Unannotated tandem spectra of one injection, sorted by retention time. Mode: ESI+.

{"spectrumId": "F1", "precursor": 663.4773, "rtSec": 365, "peak_mz": [251.0462, 307.1129, 327.0734, 383.1395, 407.1838, 429.8846, 439.2008, 440.2140, 452.7263, 495.2645, 496.2632, 551.3259, 552.3290, 607.3909, 608.4034, 609.3976, 635.4074, 660.2856], "intensity": [8, 7, 10, 35, 11, 9, 100, 9, 6, 91, 33, 81, 33, 31, 15, 6, 7, 7]}

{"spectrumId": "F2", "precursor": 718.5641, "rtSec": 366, "peak_mz": [96.0909, 123.1175, 125.1343, 151.1455, 239.2408, 248.2564, 265.2526, 266.2551, 280.2592, 282.2797, 314.2582, 339.3179, 495.2632, 576.4951, 577.5155, 578.5295, 579.5093, 659.2851], "intensity": [6, 5, 5, 11, 7, 5, 6, 13, 5, 8, 5, 10, 6, 7, 100, 32, 6, 5]}

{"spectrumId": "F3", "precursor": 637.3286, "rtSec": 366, "peak_mz": [132.0947, 147.1181, 275.0761, 330.2071, 337.0232, 338.0723, 355.0027, 379.1553, 393.0874, 411.2196, 449.1529, 525.1727, 526.1815, 581.2374, 581.3995, 582.2429, 583.2522, 584.2772], "intensity": [10, 18, 9, 13, 28, 7, 12, 13, 84, 9, 8, 23, 24, 100, 8, 24, 10, 7]}

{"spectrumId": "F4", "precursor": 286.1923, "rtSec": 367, "peak_mz": [103.0738, 147.0725, 159.0641, 170.0554, 174.0573, 175.0608, 176.0772, 184.0792, 185.0858, 186.0559, 187.0601, 188.0776, 196.0778, 200.0754, 202.0825, 203.9898, 216.1087, 226.1265], "intensity": [9, 12, 8, 7, 13, 69, 8, 9, 16, 100, 17, 17, 14, 8, 13, 9, 8, 8]}

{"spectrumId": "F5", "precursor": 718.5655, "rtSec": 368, "peak_mz": [69.0758, 81.0718, 99.0852, 157.8400, 199.1574, 205.1616, 239.2393, 240.2382, 265.2440, 282.2823, 313.2724, 339.2975, 360.2954, 386.2889, 575.5087, 577.5186, 578.5197, 579.5229], "intensity": [7, 6, 7, 7, 8, 10, 14, 6, 7, 19, 6, 6, 6, 7, 13, 100, 38, 8]}

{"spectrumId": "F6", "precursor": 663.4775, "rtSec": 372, "peak_mz": [276.8451, 327.0775, 383.1393, 439.1999, 440.2092, 495.2641, 496.2665, 497.2676, 514.1081, 541.6526, 551.3286, 552.0267, 552.3335, 607.3905, 608.3986, 609.3830, 638.2561, 659.2998], "intensity": [7, 23, 56, 59, 13, 100, 34, 5, 9, 7, 67, 6, 17, 41, 20, 7, 7, 7]}

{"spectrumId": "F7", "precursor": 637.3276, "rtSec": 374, "peak_mz": [105.0698, 117.0692, 118.0783, 147.1172, 175.0114, 239.0425, 295.1107, 304.2047, 337.0237, 338.0309, 339.0424, 393.0830, 449.1399, 469.1187, 525.1793, 526.1895, 581.2423, 582.2458], "intensity": [4, 3, 3, 20, 5, 6, 3, 3, 50, 9, 4, 48, 3, 8, 31, 10, 100, 22]}

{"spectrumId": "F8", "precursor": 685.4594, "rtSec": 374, "peak_mz": [353.2639, 495.2638, 543.1958, 553.4946, 609.3940, 659.2956, 683.4238], "intensity": [82, 91, 76, 100, 88, 64, 79]}

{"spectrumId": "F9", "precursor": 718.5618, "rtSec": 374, "peak_mz": [95.0870, 109.1023, 123.1216, 239.2325, 240.2379, 247.2434, 265.2542, 282.2831, 283.2768, 308.2915, 313.2724, 314.2699, 321.2462, 339.2857, 575.5007, 577.3038, 577.5130, 578.5214], "intensity": [10, 5, 6, 17, 5, 6, 21, 8, 7, 6, 18, 5, 6, 6, 13, 5, 100, 22]}

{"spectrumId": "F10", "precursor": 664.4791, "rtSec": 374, "peak_mz": [251.0464, 327.0763, 328.0867, 383.1409, 392.4261, 401.1360, 439.2007, 440.2065, 441.1919, 495.2686, 496.2669, 497.2747, 551.3257, 552.3276, 553.3369, 607.3992, 608.3930, 661.2874], "intensity": [7, 16, 7, 26, 6, 6, 86, 18, 7, 100, 26, 11, 83, 38, 6, 41, 13, 9]}

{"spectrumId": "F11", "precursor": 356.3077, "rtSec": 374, "peak_mz": [159.0679, 160.0980, 172.0676, 173.0690, 185.0856, 186.0928, 214.1265, 217.1216, 242.1583, 354.2863], "intensity": [50, 53, 48, 60, 57, 100, 41, 41, 50, 24]}

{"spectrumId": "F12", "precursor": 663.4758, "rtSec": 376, "peak_mz": [307.1025, 327.0803, 363.1553, 383.1422, 384.1519, 439.2038, 440.2069, 441.2139, 441.6747, 495.2696, 496.2654, 551.3278, 552.3312, 553.3317, 587.4106, 607.3933, 608.3818, 609.4103], "intensity": [9, 11, 5, 28, 7, 48, 12, 6, 6, 100, 45, 73, 32, 8, 5, 29, 10, 5]}

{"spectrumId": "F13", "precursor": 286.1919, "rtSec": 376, "peak_mz": [115.0554, 116.0510, 129.0724, 146.0645, 158.0901, 159.0729, 172.0771, 174.0602, 175.0608, 176.0698, 186.0574, 188.0710, 196.0841, 200.0670, 214.0895, 258.1710, 272.2043, 284.2114], "intensity": [15, 19, 14, 15, 20, 14, 14, 27, 36, 20, 100, 46, 15, 17, 16, 19, 52, 15]}

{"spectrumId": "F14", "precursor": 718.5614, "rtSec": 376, "peak_mz": [85.1035, 109.0991, 122.1016, 164.0092, 239.2358, 265.2526, 266.2476, 283.2941, 308.2985, 309.2958, 313.2655, 339.2886, 439.1866, 575.5176, 576.5018, 577.5186, 578.5223, 579.5295], "intensity": [9, 13, 7, 5, 7, 16, 13, 7, 11, 7, 9, 7, 6, 9, 19, 100, 44, 9]}

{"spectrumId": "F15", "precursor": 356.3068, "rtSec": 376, "peak_mz": [152.1192, 159.0712, 160.0660, 172.0795, 173.0861, 175.1214, 185.0772, 186.0845, 251.0367, 257.1737, 276.8664, 293.1239, 354.2595], "intensity": [51, 47, 68, 100, 49, 47, 70, 53, 60, 70, 58, 58, 60]}

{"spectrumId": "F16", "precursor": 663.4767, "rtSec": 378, "peak_mz": [307.1137, 308.1426, 311.2835, 327.0805, 328.0860, 383.1453, 384.1397, 439.2047, 440.2050, 495.2651, 496.2716, 497.2866, 551.3307, 552.3340, 553.3391, 607.3950, 608.3964, 609.3948], "intensity": [8, 3, 2, 12, 3, 34, 6, 67, 20, 100, 19, 3, 46, 31, 5, 25, 6, 7]}

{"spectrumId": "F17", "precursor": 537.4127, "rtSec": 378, "peak_mz": [195.1394, 287.0125, 289.1005, 369.1947], "intensity": [56, 63, 40, 100]}

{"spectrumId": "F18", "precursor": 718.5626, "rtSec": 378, "peak_mz": [85.1036, 95.0880, 109.1066, 121.0996, 240.2386, 247.2479, 265.2587, 282.2830, 308.3105, 313.2731, 314.3002, 331.1126, 405.3226, 575.5001, 576.6319, 577.5228, 578.5211, 579.5240], "intensity": [7, 6, 5, 7, 9, 5, 16, 14, 7, 11, 5, 5, 5, 16, 6, 100, 30, 9]}

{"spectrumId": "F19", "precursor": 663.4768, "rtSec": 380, "peak_mz": [147.1162, 307.1116, 327.0819, 363.1686, 383.1440, 384.1422, 439.1997, 440.2061, 495.2648, 496.2727, 497.2764, 551.3296, 552.3301, 553.3366, 554.3378, 607.3968, 608.4003, 609.4120], "intensity": [4, 7, 18, 3, 30, 7, 79, 14, 100, 37, 6, 73, 15, 8, 4, 15, 6, 9]}

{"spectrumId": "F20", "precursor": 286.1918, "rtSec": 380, "peak_mz": [132.0730, 146.0607, 147.0676, 159.0723, 160.0498, 172.0616, 174.0568, 174.1274, 175.0615, 176.0698, 186.0565, 188.0744, 198.0974, 200.0670, 202.0870, 258.1456, 272.2083, 273.2110], "intensity": [17, 55, 32, 22, 18, 18, 19, 16, 88, 22, 100, 22, 14, 17, 24, 16, 41, 22]}

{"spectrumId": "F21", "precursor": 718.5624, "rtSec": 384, "peak_mz": [83.0862, 95.0867, 109.1039, 123.1204, 143.0145, 219.2117, 239.2350, 265.2518, 282.2804, 308.2938, 313.2788, 314.2700, 339.2867, 340.3144, 575.4805, 577.5191, 578.5264, 579.5270], "intensity": [6, 13, 5, 4, 4, 4, 13, 13, 16, 9, 5, 4, 7, 5, 5, 100, 62, 7]}

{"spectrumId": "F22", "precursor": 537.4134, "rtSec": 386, "peak_mz": [93.0661, 96.0908, 97.1057, 139.1156, 181.1608, 191.1787, 223.2024, 247.2430, 257.2546, 265.2596, 284.2964, 306.1194, 309.2724, 337.2166, 362.1965, 450.3829, 497.2897, 534.5290], "intensity": [49, 41, 75, 36, 56, 48, 31, 51, 44, 100, 57, 34, 38, 41, 38, 31, 57, 26]}

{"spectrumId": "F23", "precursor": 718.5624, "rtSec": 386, "peak_mz": [95.0850, 123.1197, 149.1305, 239.2375, 247.2430, 265.2532, 282.2804, 283.2747, 308.2867, 313.2784, 339.2886, 397.3019, 566.5563, 575.4904, 576.5015, 577.5183, 578.5215, 579.5172], "intensity": [5, 6, 4, 14, 5, 8, 5, 4, 7, 9, 6, 4, 4, 10, 4, 100, 39, 7]}

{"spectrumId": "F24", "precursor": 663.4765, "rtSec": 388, "peak_mz": [251.0565, 307.1177, 327.0812, 383.1415, 384.1414, 439.2021, 440.2081, 441.1876, 495.2653, 496.2650, 497.2648, 523.4276, 551.3264, 552.3297, 553.3287, 607.3904, 608.3926, 661.5197], "intensity": [6, 6, 9, 35, 8, 61, 21, 4, 100, 25, 6, 3, 79, 22, 4, 29, 12, 3]}

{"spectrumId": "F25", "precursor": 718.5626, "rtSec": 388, "peak_mz": [71.0818, 109.1062, 111.1261, 112.0890, 121.1033, 123.1176, 152.1633, 247.2433, 265.2561, 282.2805, 339.2862, 436.2785, 561.5010, 575.5151, 577.5145, 578.5193, 579.5233, 580.5348], "intensity": [6, 5, 4, 5, 5, 8, 4, 5, 11, 8, 5, 4, 5, 5, 100, 38, 14, 6]}

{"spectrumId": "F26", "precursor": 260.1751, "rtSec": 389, "peak_mz": [143.0753, 146.0642, 148.0739, 159.0673, 162.0475, 174.0552, 175.0623, 185.1289, 188.0800, 202.0912], "intensity": [11, 12, 8, 14, 9, 11, 100, 15, 38, 11]}

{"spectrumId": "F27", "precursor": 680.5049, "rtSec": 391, "peak_mz": [147.1142, 166.0482, 205.2027, 290.0224, 307.1100, 383.1407, 384.1389, 395.2101, 439.2010, 440.2119, 495.2583, 496.2616, 519.2959, 551.3279, 552.3475, 607.3914, 608.3988, 663.4522], "intensity": [11, 14, 11, 11, 17, 29, 13, 13, 45, 21, 84, 44, 12, 100, 25, 91, 37, 41]}

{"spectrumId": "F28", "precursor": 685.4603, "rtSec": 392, "peak_mz": [326.7651, 354.2592, 368.3370, 384.1494, 395.2726, 398.9562, 440.1886, 448.2626, 496.2646, 551.3284, 553.3233, 607.3976, 608.4026, 611.4101, 625.7410, 635.6440, 665.4642, 682.7071], "intensity": [52, 40, 40, 65, 48, 75, 75, 52, 100, 63, 60, 46, 58, 48, 71, 44, 85, 40]}

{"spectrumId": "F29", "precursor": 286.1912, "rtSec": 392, "peak_mz": [120.0885, 145.0569, 146.0643, 147.0675, 174.0543, 175.0586, 176.0587, 186.0529, 187.0507, 188.0720, 200.0668, 201.0779, 202.0867, 212.2002, 240.1491, 284.2913], "intensity": [14, 13, 14, 33, 17, 39, 17, 100, 32, 15, 27, 28, 17, 13, 15, 24]}

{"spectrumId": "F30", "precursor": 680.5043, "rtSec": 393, "peak_mz": [136.0432, 287.1847, 307.1134, 383.1455, 439.2059, 440.2022, 495.2630, 496.2686, 537.4769, 551.1431, 551.3323, 552.3243, 554.3201, 583.4003, 607.3962, 608.3906, 663.4550, 664.4451], "intensity": [8, 10, 8, 54, 29, 12, 100, 35, 10, 8, 40, 30, 10, 8, 49, 19, 26, 8]}

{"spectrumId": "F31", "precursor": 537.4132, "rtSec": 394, "peak_mz": [99.0752, 171.1373, 177.1087, 369.2009, 422.3061, 501.3247], "intensity": [93, 74, 96, 56, 93, 100]}

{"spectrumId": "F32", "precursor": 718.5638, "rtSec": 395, "peak_mz": [81.0716, 83.0847, 97.1028, 107.0916, 121.1032, 239.2397, 240.2278, 265.2540, 266.2573, 283.3250, 294.3467, 313.2781, 546.0216, 575.5037, 577.5184, 578.5131, 579.5189, 675.2816], "intensity": [6, 6, 7, 6, 12, 25, 6, 10, 13, 6, 9, 15, 7, 8, 100, 35, 16, 7]}

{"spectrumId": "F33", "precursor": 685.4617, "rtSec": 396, "peak_mz": [222.0803, 302.7943, 383.1377, 385.1491, 439.2391, 440.2003, 495.2635, 496.2766, 497.2657, 552.2953, 553.3378, 593.3721, 607.3342, 609.3473, 612.8918, 664.4937], "intensity": [65, 71, 59, 55, 61, 96, 71, 69, 71, 53, 41, 45, 59, 39, 100, 69]}

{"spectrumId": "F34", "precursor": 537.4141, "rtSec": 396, "peak_mz": [143.0144, 240.1588, 277.9168, 301.0443, 369.1926, 372.2124], "intensity": [62, 60, 62, 58, 100, 46]}

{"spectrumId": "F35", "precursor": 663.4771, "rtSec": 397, "peak_mz": [251.0461, 267.2360, 307.1105, 327.0798, 364.3229, 383.1417, 439.2017, 440.2023, 441.2008, 495.2605, 496.2685, 497.2720, 551.3278, 552.3312, 553.3368, 607.3893, 608.3834, 633.7701], "intensity": [6, 2, 4, 9, 3, 46, 48, 17, 3, 100, 23, 9, 79, 24, 7, 22, 8, 3]}

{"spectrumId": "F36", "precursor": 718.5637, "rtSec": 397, "peak_mz": [69.0757, 95.0862, 109.1064, 123.1176, 124.1169, 193.1936, 263.2290, 265.2495, 266.2919, 282.2747, 308.2962, 313.2506, 495.2494, 575.5212, 576.5125, 577.5180, 578.5217, 591.8825], "intensity": [7, 9, 7, 19, 7, 8, 9, 17, 9, 10, 22, 9, 7, 12, 11, 100, 26, 6]}

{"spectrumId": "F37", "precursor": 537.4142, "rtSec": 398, "peak_mz": [219.8258, 260.1671, 286.1779, 313.1752, 369.2063, 370.2113, 495.2786, 518.3949, 535.3439], "intensity": [74, 66, 100, 83, 80, 74, 60, 71, 71]}

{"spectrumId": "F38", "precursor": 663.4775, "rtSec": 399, "peak_mz": [278.9490, 327.0818, 363.1769, 383.1398, 384.1479, 385.1483, 439.2049, 440.2100, 441.2082, 476.2996, 495.2672, 496.2693, 497.2760, 551.3249, 552.3260, 553.3337, 607.3923, 608.4022], "intensity": [3, 11, 4, 46, 11, 3, 62, 19, 3, 3, 100, 38, 7, 76, 27, 7, 22, 14]}

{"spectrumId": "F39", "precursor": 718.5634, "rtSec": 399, "peak_mz": [93.0663, 95.0879, 163.1694, 165.1703, 239.2437, 265.2595, 266.2579, 282.2751, 308.3100, 313.2698, 314.2816, 339.2884, 439.2132, 550.8914, 575.5023, 577.5168, 578.5213, 580.6365], "intensity": [8, 15, 7, 11, 10, 17, 11, 14, 9, 7, 11, 6, 10, 7, 17, 100, 32, 7]}

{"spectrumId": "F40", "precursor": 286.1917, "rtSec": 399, "peak_mz": [156.0832, 159.0599, 174.0561, 175.0614, 184.0813, 186.0556, 187.0595, 188.0748, 189.0849, 200.0711, 216.1087, 244.1764, 284.2973], "intensity": [15, 19, 16, 100, 12, 86, 24, 24, 23, 10, 12, 10, 12]}

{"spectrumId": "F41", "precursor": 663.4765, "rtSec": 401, "peak_mz": [147.1218, 307.1107, 327.0790, 328.0688, 363.1810, 383.1407, 384.1497, 439.2031, 440.2084, 495.2660, 496.2700, 497.2754, 551.3295, 552.3336, 553.3419, 607.3895, 608.4006, 609.4051], "intensity": [3, 7, 13, 4, 5, 46, 7, 70, 17, 96, 36, 5, 100, 25, 5, 37, 5, 4]}

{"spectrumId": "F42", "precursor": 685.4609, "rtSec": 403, "peak_mz": [123.1178, 169.0759, 173.0775, 177.1090, 179.1166, 188.1332, 307.1134, 355.3037, 439.1862, 440.2056, 496.2718, 552.3297, 553.3320, 595.2220, 608.3986, 639.6575, 663.4597, 664.4780], "intensity": [40, 58, 45, 60, 57, 67, 57, 58, 78, 40, 82, 100, 40, 73, 63, 43, 45, 45]}

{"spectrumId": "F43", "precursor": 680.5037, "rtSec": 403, "peak_mz": [244.1763, 327.0763, 383.1347, 384.1469, 421.2334, 439.2026, 440.2131, 495.2642, 496.2710, 535.4250, 539.5182, 551.3253, 552.3229, 607.3995, 608.3981, 663.4566, 664.4612, 671.7272], "intensity": [6, 24, 27, 13, 9, 39, 24, 93, 35, 6, 6, 100, 24, 39, 26, 28, 14, 9]}

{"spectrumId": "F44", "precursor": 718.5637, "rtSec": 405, "peak_mz": [95.0855, 123.1179, 149.1309, 216.0712, 239.2424, 247.2437, 265.2563, 282.2807, 313.2712, 339.2802, 383.2257, 490.8626, 551.3231, 575.5096, 576.5082, 577.5197, 578.5234, 579.5303], "intensity": [9, 5, 5, 5, 12, 7, 8, 13, 5, 9, 5, 5, 9, 11, 6, 100, 28, 17]}

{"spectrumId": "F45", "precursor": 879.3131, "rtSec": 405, "peak_mz": [116.0578, 163.1287, 172.1159, 216.1329, 217.1159, 252.1893, 268.0312, 286.0336, 291.1845, 365.1269, 471.1101, 472.1064, 473.1035, 474.1084, 475.1048, 537.4034, 634.3811, 727.9000], "intensity": [6, 4, 17, 6, 6, 4, 6, 8, 3, 4, 100, 17, 59, 9, 5, 4, 5, 4]}

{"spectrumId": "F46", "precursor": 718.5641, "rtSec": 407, "peak_mz": [85.1035, 95.0871, 109.1064, 123.1250, 265.2507, 266.2476, 268.2691, 282.2848, 308.2989, 313.2726, 314.2817, 321.2696, 339.2901, 339.3812, 575.4899, 577.5209, 578.5177, 579.5394], "intensity": [6, 6, 14, 6, 18, 6, 6, 6, 11, 8, 6, 6, 9, 7, 18, 100, 56, 10]}

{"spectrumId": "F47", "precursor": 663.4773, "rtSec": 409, "peak_mz": [189.1664, 307.1091, 326.9728, 327.0797, 383.1408, 384.1463, 385.1498, 439.2018, 440.1968, 463.7522, 495.2672, 496.2707, 497.2766, 551.3281, 552.3268, 553.3259, 607.3910, 647.4355], "intensity": [6, 9, 7, 22, 17, 15, 6, 67, 14, 5, 100, 28, 11, 70, 30, 8, 36, 5]}

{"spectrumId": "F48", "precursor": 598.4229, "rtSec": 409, "peak_mz": [122.0030, 144.0761, 177.1091, 260.1362, 284.1791, 289.1650, 310.1258, 497.2950, 502.3396, 508.3002, 530.3636, 538.3862, 558.4100, 587.1016, 596.2910], "intensity": [44, 95, 54, 46, 53, 41, 39, 41, 32, 53, 54, 36, 41, 73, 100]}

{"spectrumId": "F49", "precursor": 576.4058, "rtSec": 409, "peak_mz": [116.0235, 143.0222, 177.1261, 206.1989, 242.9857, 260.1773, 291.1085, 299.0465, 305.0729, 318.7382, 347.1870, 375.1950, 447.2028, 487.2413, 530.2756, 545.8739, 573.3754, 573.5128], "intensity": [55, 60, 40, 49, 60, 40, 100, 45, 45, 49, 45, 53, 53, 62, 56, 62, 55, 36]}

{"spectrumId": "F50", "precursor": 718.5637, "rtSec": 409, "peak_mz": [95.0879, 96.0974, 109.1064, 165.1539, 216.0619, 247.2538, 282.2827, 283.2772, 299.7634, 313.2768, 314.2704, 440.1890, 575.5034, 576.5148, 577.5181, 578.5302, 579.5250, 607.3982], "intensity": [5, 9, 6, 5, 6, 8, 14, 5, 8, 6, 5, 5, 10, 6, 100, 26, 6, 8]}

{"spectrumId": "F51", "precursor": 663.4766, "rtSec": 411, "peak_mz": [161.1401, 327.0785, 328.0732, 383.1419, 384.1415, 439.1980, 440.2116, 495.2658, 496.2662, 498.2615, 551.3318, 552.3309, 552.6254, 553.3257, 607.3939, 607.5325, 608.3936, 661.4507], "intensity": [7, 18, 6, 51, 9, 65, 24, 100, 35, 7, 89, 43, 6, 9, 37, 6, 10, 6]}

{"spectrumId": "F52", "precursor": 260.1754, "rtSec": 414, "peak_mz": [146.0609, 147.0706, 158.1044, 159.0676, 160.0741, 172.0813, 174.0602, 175.0624, 176.0674, 188.0712, 189.0788], "intensity": [14, 18, 12, 9, 9, 8, 10, 100, 9, 20, 9]}

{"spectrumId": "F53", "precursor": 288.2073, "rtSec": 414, "peak_mz": [146.0609, 147.0676, 158.1365, 159.0757, 160.0418, 174.0602, 175.0613, 176.0674, 184.0788, 186.0554, 187.0600, 188.0673, 189.0788, 198.0975, 201.1034, 202.0826, 284.9022, 286.1826], "intensity": [17, 12, 6, 12, 7, 14, 42, 13, 6, 68, 5, 24, 5, 4, 5, 9, 5, 100]}

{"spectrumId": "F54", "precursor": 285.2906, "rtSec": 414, "peak_mz": [108.0902, 146.0604, 147.0754, 159.0757, 160.0741, 174.0534, 175.0625, 176.0589, 184.0814, 185.0893, 186.0556, 187.0642, 188.0756, 198.0885, 201.0893, 202.0848, 216.0938, 268.1663], "intensity": [7, 10, 8, 12, 9, 26, 72, 10, 10, 10, 100, 15, 14, 23, 10, 37, 13, 11]}

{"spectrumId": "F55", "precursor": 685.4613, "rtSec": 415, "peak_mz": [168.1575, 191.1443, 311.2835, 328.1846, 333.0608, 335.0562, 353.0733, 355.0763, 383.1390, 384.1378, 552.3605, 574.8730, 608.3735, 643.2959, 644.2964, 645.2905, 670.2262, 683.2259], "intensity": [6, 7, 9, 7, 11, 14, 9, 6, 5, 5, 6, 7, 6, 100, 46, 7, 6, 7]}

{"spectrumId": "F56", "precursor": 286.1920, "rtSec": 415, "peak_mz": [95.0818, 132.0806, 133.0493, 137.8486, 146.0652, 147.0756, 148.0667, 159.0678, 160.0779, 172.0759, 174.0562, 175.0624, 176.0682, 186.0562, 187.0555, 188.0738, 196.0933, 202.0919], "intensity": [5, 8, 6, 7, 8, 5, 5, 14, 6, 7, 6, 43, 10, 100, 5, 21, 4, 11]}

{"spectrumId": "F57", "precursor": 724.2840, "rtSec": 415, "peak_mz": [293.0043, 349.0591, 361.0488, 403.1056, 495.2664, 549.1827, 551.3364, 607.3901, 627.1926, 667.1999, 669.2068, 683.2343, 684.2381, 685.2295, 685.4390, 686.2411, 686.4423, 721.3492], "intensity": [6, 5, 5, 9, 6, 5, 5, 5, 5, 16, 10, 100, 37, 55, 85, 16, 29, 10]}

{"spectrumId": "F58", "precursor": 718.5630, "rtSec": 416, "peak_mz": [83.0523, 135.1111, 155.0103, 165.1706, 239.2421, 265.2596, 282.2805, 311.2610, 313.2679, 339.2870, 388.7489, 455.6760, 551.3240, 575.5202, 577.5206, 578.5265, 579.5302, 636.7765], "intensity": [5, 7, 9, 5, 8, 5, 13, 5, 11, 10, 8, 7, 7, 8, 100, 37, 28, 5]}

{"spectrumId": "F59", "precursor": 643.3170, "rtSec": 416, "peak_mz": [123.1181, 130.1610, 157.0165, 217.1880, 223.0510, 252.0986, 280.1217, 286.0523, 312.3190, 313.1983, 319.1941, 371.2674, 375.1833, 455.1183, 511.1648, 567.2419, 627.4816, 641.4334], "intensity": [62, 54, 60, 46, 56, 92, 54, 37, 40, 100, 54, 54, 52, 37, 79, 56, 38, 54]}

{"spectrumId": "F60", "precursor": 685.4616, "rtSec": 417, "peak_mz": [169.0878, 173.0779, 174.0436, 209.1662, 269.1785, 313.2321, 376.8148, 486.3548, 587.9368, 643.2961, 644.2986, 645.3027, 662.2845, 683.2333, 683.5258], "intensity": [3, 3, 3, 2, 2, 3, 3, 2, 2, 100, 26, 7, 3, 5, 3]}

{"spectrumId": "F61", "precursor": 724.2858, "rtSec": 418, "peak_mz": [333.0314, 359.0551, 415.1098, 417.1017, 433.1208, 493.1606, 579.5312, 667.2076, 668.2053, 669.1934, 683.2355, 684.2388, 685.2426, 685.4371, 686.2311, 686.4468, 721.3478, 722.3460], "intensity": [12, 9, 16, 11, 16, 11, 16, 16, 11, 12, 100, 76, 77, 66, 21, 51, 10, 13]}

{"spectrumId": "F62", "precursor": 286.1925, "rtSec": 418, "peak_mz": [118.0648, 144.0457, 146.0630, 147.0678, 155.0817, 162.0561, 172.0781, 174.0637, 175.0651, 183.1919, 186.0584, 187.0598, 188.0719, 189.0790, 200.0943, 201.0693, 202.0829, 215.0982], "intensity": [18, 12, 52, 16, 15, 14, 21, 48, 91, 14, 100, 39, 86, 35, 17, 15, 29, 17]}

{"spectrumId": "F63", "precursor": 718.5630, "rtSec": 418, "peak_mz": [97.0998, 101.1033, 177.1603, 239.2418, 247.2520, 265.2545, 266.2455, 282.2767, 308.3005, 313.2706, 314.2537, 333.0640, 339.2861, 467.8111, 577.5178, 578.5219, 579.5358, 623.3053], "intensity": [10, 5, 7, 6, 5, 14, 6, 11, 8, 13, 6, 6, 13, 5, 100, 53, 11, 5]}

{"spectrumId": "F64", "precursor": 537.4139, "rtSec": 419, "peak_mz": [174.0602, 250.9660, 268.1646, 286.1923, 302.1851, 306.7116, 311.3055, 358.3140, 369.2032, 391.3289, 413.3043, 446.8605, 477.3156, 495.2943, 496.3059, 520.3415, 535.3958], "intensity": [69, 78, 51, 89, 64, 58, 89, 67, 96, 51, 60, 42, 60, 82, 100, 67, 56]}

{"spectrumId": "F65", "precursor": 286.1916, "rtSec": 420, "peak_mz": [130.0663, 146.0596, 147.0676, 159.0676, 160.0392, 172.0896, 174.0569, 175.0641, 186.0558, 186.9898, 187.0615, 188.0726, 198.0884, 201.0835, 202.0805, 212.1076, 242.1686, 280.3240], "intensity": [6, 16, 12, 11, 6, 6, 16, 100, 53, 5, 5, 30, 5, 4, 5, 5, 4, 5]}

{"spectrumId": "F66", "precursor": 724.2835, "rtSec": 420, "peak_mz": [241.2033, 333.0362, 361.0514, 399.0946, 415.1114, 433.1116, 627.1663, 629.1556, 667.1998, 668.2057, 669.2021, 683.2360, 684.2380, 685.2314, 685.4363, 686.2255, 686.4509, 715.7585], "intensity": [4, 6, 4, 5, 9, 5, 8, 6, 19, 4, 7, 100, 54, 47, 25, 8, 4, 5]}

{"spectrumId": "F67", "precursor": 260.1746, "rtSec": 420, "peak_mz": [146.0567, 147.0724, 171.0626, 172.0866, 174.0602, 175.0665, 176.0673, 177.0667, 186.0609, 188.0722, 189.0787, 202.0916, 214.1208, 228.1631, 258.1478], "intensity": [22, 25, 17, 17, 17, 100, 33, 17, 65, 12, 20, 20, 13, 15, 26]}

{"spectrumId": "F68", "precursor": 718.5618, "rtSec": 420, "peak_mz": [83.0870, 94.0686, 119.0918, 173.0190, 239.2369, 240.2481, 265.2442, 266.2574, 282.2715, 308.3072, 314.2549, 399.3130, 575.5029, 577.5225, 578.5276, 579.5268, 607.4139, 683.2351], "intensity": [6, 6, 6, 5, 12, 7, 5, 7, 15, 13, 5, 6, 8, 100, 41, 5, 5, 6]}

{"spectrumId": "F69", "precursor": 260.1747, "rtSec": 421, "peak_mz": [131.0566, 146.0659, 148.0702, 172.0725, 174.0598, 175.0610, 176.0755, 184.0810, 186.0841, 188.0725, 189.0696, 201.0777, 258.1349, 258.3091], "intensity": [10, 28, 6, 17, 11, 100, 8, 9, 15, 24, 9, 5, 11, 9]}

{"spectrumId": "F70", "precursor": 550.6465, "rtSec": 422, "peak_mz": [102.0988, 191.1789, 211.1429, 244.1660, 265.2599, 271.2003, 272.1558, 296.3241, 297.3289, 298.2198, 298.3398, 299.3552, 324.2922, 503.4250, 507.3147, 547.3848], "intensity": [100, 79, 79, 84, 66, 45, 68, 58, 84, 89, 79, 55, 53, 87, 53, 61]}

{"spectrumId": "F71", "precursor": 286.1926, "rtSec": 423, "peak_mz": [133.0526, 146.0643, 147.0706, 159.0674, 167.0761, 172.0760, 175.0648, 176.0724, 183.0707, 186.0586, 187.0563, 188.0740, 198.0882, 200.0709, 202.0833, 214.0892, 227.0954, 260.1976], "intensity": [6, 29, 11, 9, 5, 8, 60, 6, 6, 100, 13, 13, 5, 10, 9, 6, 6, 5]}

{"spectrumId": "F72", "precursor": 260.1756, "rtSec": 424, "peak_mz": [93.0540, 142.0708, 146.0627, 147.0691, 158.0561, 159.0674, 161.0835, 162.0638, 170.0386, 172.0894, 175.0638, 176.0635, 186.0562, 187.1029, 188.0738, 212.2373, 229.1170, 258.1420], "intensity": [9, 8, 28, 19, 7, 11, 6, 13, 6, 8, 100, 18, 25, 9, 13, 7, 7, 17]}

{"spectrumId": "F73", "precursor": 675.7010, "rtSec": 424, "peak_mz": [83.0869, 85.1046, 149.1343, 153.1286, 163.1463, 179.1762, 184.1713, 205.1958, 240.2347, 254.2543, 268.2583, 279.3001, 303.3085, 321.3135, 322.3227, 323.3205, 338.3427, 339.3489], "intensity": [3, 4, 5, 5, 5, 3, 4, 3, 4, 4, 5, 3, 16, 28, 4, 3, 100, 14]}

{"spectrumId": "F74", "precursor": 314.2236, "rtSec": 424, "peak_mz": [88.0746, 116.0509, 130.0662, 132.0436, 146.0632, 159.0754, 161.0592, 171.0958, 175.0626, 180.0818, 184.0725, 188.0783, 200.0758, 202.0823, 224.1943, 270.2875, 301.1773, 312.3387], "intensity": [32, 42, 32, 30, 35, 29, 39, 32, 100, 36, 96, 87, 36, 39, 32, 31, 42, 31]}

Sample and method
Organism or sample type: Pseudomonas aeruginosa
Mass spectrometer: microTOF LC
Study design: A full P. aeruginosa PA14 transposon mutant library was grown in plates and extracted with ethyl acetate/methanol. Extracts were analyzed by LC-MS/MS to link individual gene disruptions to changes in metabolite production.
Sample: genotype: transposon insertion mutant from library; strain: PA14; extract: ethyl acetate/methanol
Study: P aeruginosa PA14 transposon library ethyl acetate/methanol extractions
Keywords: proteomics
